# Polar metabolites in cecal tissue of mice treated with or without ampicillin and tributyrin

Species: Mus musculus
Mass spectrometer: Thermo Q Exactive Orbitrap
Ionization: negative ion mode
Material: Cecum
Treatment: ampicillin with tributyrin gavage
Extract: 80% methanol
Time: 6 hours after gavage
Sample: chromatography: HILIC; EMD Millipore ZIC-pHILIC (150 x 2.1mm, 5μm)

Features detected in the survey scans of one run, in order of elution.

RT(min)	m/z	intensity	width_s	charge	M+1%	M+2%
9.11	170.102	3.7e4	15	-	-	-
9.12	505.099	5.4e4	17	1	25	6
9.12	602.313	4.9e4	32	1	32	-
9.14	187.109	6.4e4	19	-	-	-
9.14	163.040	5.5e4	17	-	-	-
9.14	119.035	4.9e4	38	-	-	-
9.14	215.104	4.4e4	13	-	-	-
9.14	202.109	4.1e4	29	-	-	-
9.14	208.986	3.8e4	34	-	-	-
9.17	147.045	1.4e5	15	-	-	-
9.17	131.036	1.2e5	11	-	-	-
9.17	173.096	1.1e5	11	-	-	-
9.17	69.009	1.1e5	8	-	-	-
9.17	61.008	7.3e4	6	-	-	-
9.17	175.062	5.4e4	15	-	-	-
9.17	125.024	4.5e4	10	-	-	-
9.17	170.082	4.3e4	25	-	-	-
9.17	160.098	4.2e4	15	-	-	-
9.17	100.041	4.2e4	21	-	-	-
9.21	123.902	8.6e4	67	-	-	-
9.21	226.039	6.6e4	17	-	-	-
9.21	204.124	4.4e4	15	-	-	-
9.21	338.088	4.2e4	13	-	-	-
9.21	563.162	2.2e5	19	1	26	6
9.24	144.103	3.4e5	17	1	7	-
9.24	169.098	2.7e5	46	-	-	-
9.24	117.019	2.3e5	30	-	-	-
9.24	188.093	2.0e5	21	-	-	-
9.24	192.023	1.3e5	138	-	-	-
9.24	60.977	1.3e5	8	-	-	-
9.24	162.077	1.2e5	17	-	-	-
9.24	116.072	1.1e5	32	-	-	-
9.24	144.030	9.9e4	19	-	-	-
9.24	114.936	9.2e4	53	-	-	-
9.24	149.046	7.5e4	23	-	-	-
9.24	670.341	4.2e4	15	1	37	10
9.27	135.031	5.4e4	8	-	-	-
9.27	158.119	4.8e4	21	-	-	-
9.27	248.114	4.6e4	13	-	-	-
9.27	123.020	3.8e4	11	-	-	-
9.30	72.996	1.7e5	8	-	-	-
9.33	61.008	1.3e5	10	-	-	-
9.34	525.665	4.3e4	23	2	43	-
9.36	168.014	1.5e5	21	-	-	-
9.36	236.114	7.7e4	10	-	-	-
9.36	112.988	5.4e4	68	-	-	-
9.36	190.108	4.9e4	11	-	-	-
9.40	91.030	2.0e5	8	-	-	-
9.40	66.010	1.7e5	6	-	-	-
9.40	121.052	1.6e5	6	-	-	-
9.40	68.014	1.4e5	28	-	-	-
9.40	118.041	1.2e5	10	-	-	-
9.40	136.052	1.1e5	27	-	-	-
9.40	148.052	1.1e5	28	-	-	-
9.40	171.068	1.0e5	8	-	-	-
9.40	131.036	9.1e4	17	-	-	-
9.40	107.025	8.1e4	10	-	-	-
9.40	90.010	7.0e4	21	-	-	-
9.40	186.078	6.9e4	8	-	-	-
9.40	105.046	5.4e4	25	-	-	-
9.40	261.044	4.2e4	11	-	-	-
9.40	514.673	3.2e5	25	2	46	-
9.43	281.099	3.6e5	13	1	14	-
9.43	61.008	1.3e5	6	-	-	-
9.43	167.021	1.1e5	25	-	-	-
9.43	150.067	7.5e4	13	-	-	-
9.43	221.030	7.0e4	27	-	-	-
9.43	121.041	4.5e4	27	-	-	-
9.43	142.051	4.3e4	59	-	-	-
9.43	171.103	3.6e4	53	-	-	-
9.43	513.665	2.2e5	23	2	47	-
9.43	491.267	3.7e4	28	-	-	-
9.46	131.084	5.6e4	13	-	-	-
9.46	136.101	4.5e4	10	-	-	-
9.47	501.666	2.4e5	25	2	45	-
9.49	60.977	1.3e5	32	-	-	-
9.49	214.077	4.3e4	9	-	-	-
9.49	184.098	4.3e4	13	-	-	-
9.49	189.004	4.3e4	13	-	-	-
9.50	575.271	5.5e4	36	1	22	-
9.52	215.073	1.4e5	19	-	-	-
9.52	309.112	8.3e4	13	-	-	-
9.52	250.995	4.4e4	17	-	-	-
9.52	122.988	3.8e4	27	-	-	-
9.53	500.658	7.9e4	23	2	42	-
9.55	66.010	1.1e5	8	-	-	-
9.55	103.006	7.0e4	21	-	-	-
9.56	616.224	7.1e4	17	1	29	-
9.56	514.283	5.9e4	23	1	34	6
9.59	102.020	5.4e4	63	-	-	-
9.59	136.035	4.4e4	11	-	-	-
9.59	60.931	4.3e4	34	-	-	-
9.59	335.061	3.7e4	19	-	-	-
9.59	595.131	8.6e4	53	1	32	8
9.59	467.086	5.7e4	21	1	19	-
9.62	146.966	3.4e5	17	-	-	-
9.62	61.008	1.0e5	19	-	-	-
9.62	62.004	1.0e5	21	-	-	-
9.62	268.070	7.5e4	15	-	-	-
9.62	487.650	6.9e4	25	2	41	-
9.65	72.996	2.6e5	25	-	-	-
9.65	352.051	5.6e4	19	-	-	-
9.65	138.067	4.7e4	13	-	-	-
9.65	210.044	4.0e4	15	-	-	-
9.65	535.155	3.5e5	11	1	22	5
9.65	478.162	1.0e5	19	1	19	3
9.65	557.137	9.7e4	15	1	24	4
9.65	598.151	9.4e4	15	1	23	5
9.65	543.140	6.7e4	15	1	25	-
9.65	573.111	4.2e4	15	1	29	11
9.68	330.069	2.7e5	19	1	18	-
9.68	130.041	6.3e4	15	-	-	-
9.68	186.078	5.4e4	9	-	-	-
9.68	173.046	5.1e4	28	-	-	-
9.68	62.992	4.9e4	40	-	-	-
9.68	127.051	3.9e4	8	-	-	-
9.71	126.905	2.1e5	49	-	-	-
9.71	60.017	8.6e4	28	-	-	-
9.71	124.040	4.9e4	120	-	-	-
9.71	253.119	3.6e4	8	-	-	-
9.72	616.292	5.5e4	38	1	35	-
9.72	486.642	3.7e4	23	2	44	-
9.74	266.089	1.2e5	15	-	-	-
9.74	202.109	4.4e4	6	-	-	-
9.75	481.208	4.4e4	19	1	25	-
9.78	253.031	1.1e5	42	-	-	-
9.78	61.972	9.3e4	40	-	-	-
9.78	133.050	7.8e4	25	-	-	-
9.78	135.051	3.9e4	10	-	-	-
9.81	190.072	8.3e4	17	-	-	-
9.81	577.120	4.6e4	23	1	28	-
9.84	90.028	1.7e5	8	-	-	-
9.84	350.120	7.2e4	11	-	-	-
9.84	131.084	4.5e4	10	-	-	-
9.84	189.004	4.5e4	13	-	-	-
9.84	261.109	4.5e4	19	-	-	-
9.84	61.925	4.4e4	23	-	-	-
9.84	136.101	3.9e4	8	-	-	-
9.87	63.993	3.0e5	42	-	-	-
9.87	62.985	1.5e5	38	-	-	-
9.87	61.008	1.0e5	11	-	-	-
9.87	196.028	7.7e4	21	-	-	-
9.87	145.014	5.1e4	27	-	-	-
9.87	376.278	3.9e4	13	-	-	-
9.90	201.058	8.3e4	15	-	-	-
9.90	429.083	5.1e4	11	-	-	-
9.90	238.128	3.7e4	15	-	-	-
9.91	446.116	9.9e4	13	1	22	5
9.91	492.079	9.6e4	15	1	23	6
9.93	209.067	2.5e5	17	-	-	-
9.93	163.061	1.8e5	23	-	-	-
9.93	162.940	6.8e4	19	-	-	-
9.93	130.041	6.6e4	11	-	-	-
9.93	108.020	6.2e4	8	-	-	-
9.93	118.041	5.4e4	10	-	-	-
9.93	116.025	4.4e4	6	-	-	-
9.93	93.009	4.2e4	10	-	-	-
9.97	178.018	2.9e5	23	-	-	-
9.97	145.052	2.4e5	10	-	-	-
9.97	283.078	2.1e5	29	-	-	-
9.97	131.036	1.0e5	6	-	-	-
9.97	157.052	9.2e4	6	-	-	-
9.97	89.051	8.1e4	8	-	-	-
9.97	166.081	3.6e4	8	-	-	-
10.00	88.997	1.5e5	8	-	-	-
10.00	181.051	1.1e5	21	-	-	-
10.00	135.051	4.4e4	10	-	-	-
10.00	101.981	4.3e4	15	-	-	-
10.03	205.978	6.7e4	13	-	-	-
10.06	285.094	1.7e5	21	-	-	-
10.06	277.074	6.2e4	17	-	-	-
10.06	56.996	4.7e4	30	-	-	-
10.06	88.970	4.6e4	10	-	-	-
10.09	72.997	3.6e5	6	-	-	-
10.09	88.997	2.6e5	8	-	-	-
10.09	289.037	8.3e4	31	-	-	-
10.09	194.997	4.4e4	19	-	-	-
10.09	161.065	4.2e4	8	-	-	-
10.12	110.036	3.7e5	8	-	-	-
10.12	92.025	2.9e5	8	-	-	-
10.12	121.052	2.8e5	8	-	-	-
10.12	65.014	2.5e5	8	-	-	-
10.12	89.052	2.3e5	11	-	-	-
10.12	134.036	2.1e5	8	-	-	-
10.12	133.052	1.9e5	8	-	-	-
10.12	120.057	1.9e5	8	-	-	-
10.12	136.052	1.8e5	8	-	-	-
10.12	171.067	1.6e5	8	-	-	-
10.12	186.079	1.4e5	8	-	-	-
10.12	91.030	1.3e5	8	-	-	-
10.12	90.010	1.3e5	6	-	-	-
10.12	123.056	1.2e5	8	-	-	-
10.12	95.025	1.1e5	6	-	-	-
10.12	124.052	9.9e4	8	-	-	-
10.12	138.067	7.6e4	8	-	-	-
10.12	86.025	7.6e4	8	-	-	-
10.13	461.208	6.0e4	36	-	-	-
10.13	484.174	5.6e4	32	-	-	-
10.13	460.176	4.7e4	25	1	19	-
10.16	222.098	1.7e5	19	-	-	-
